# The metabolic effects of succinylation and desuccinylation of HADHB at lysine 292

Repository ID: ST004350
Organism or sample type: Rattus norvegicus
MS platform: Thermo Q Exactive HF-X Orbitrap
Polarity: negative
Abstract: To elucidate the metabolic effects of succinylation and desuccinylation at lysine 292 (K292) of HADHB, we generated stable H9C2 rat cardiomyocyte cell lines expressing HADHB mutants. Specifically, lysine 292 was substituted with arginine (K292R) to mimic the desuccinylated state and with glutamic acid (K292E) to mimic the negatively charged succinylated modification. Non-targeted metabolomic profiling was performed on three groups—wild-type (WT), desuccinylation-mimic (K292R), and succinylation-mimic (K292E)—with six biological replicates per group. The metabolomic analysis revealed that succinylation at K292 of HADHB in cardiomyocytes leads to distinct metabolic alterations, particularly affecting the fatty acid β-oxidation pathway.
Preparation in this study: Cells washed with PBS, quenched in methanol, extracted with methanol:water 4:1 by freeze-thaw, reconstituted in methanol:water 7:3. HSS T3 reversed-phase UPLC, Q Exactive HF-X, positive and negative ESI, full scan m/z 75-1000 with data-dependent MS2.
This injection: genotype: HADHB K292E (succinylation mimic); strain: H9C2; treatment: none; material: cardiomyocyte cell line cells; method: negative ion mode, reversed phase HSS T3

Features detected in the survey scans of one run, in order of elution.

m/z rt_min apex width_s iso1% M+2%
214.8789 9.21 1.0e6 18 - -
230.8678 9.21 7.9e5 28 - -
309.4574 9.21 4.6e5 7 - -
213.0171 9.23 4.4e5 52 - -
248.8654 9.29 5.2e5 27 - -
284.8425 9.31 8.3e5 33 - -
392.4159 9.31 6.2e5 27 - -
308.8868 9.32 9.7e5 40 - -
403.9982 9.33 4.6e5 13 - -
83.0238 9.34 4.4e6 6 - -
408.9381 9.36 4.5e5 13 - -
283.4538 9.39 9.6e5 26 - -
240.4842 9.39 4.4e5 31 - -
91.0289 9.44 7.5e5 12 - -
134.0348 9.44 4.2e5 21 - -
121.0384 9.47 5.2e5 62 - -
279.4496 9.51 4.6e5 10 - -
96.9756 9.59 8.4e5 22 - -
102.0264 9.68 8.9e5 49 - -
85.0283 9.69 9.0e5 49 - -
85.0031 9.73 1.2e6 17 - -
83.0238 9.91 4.4e6 6 - -
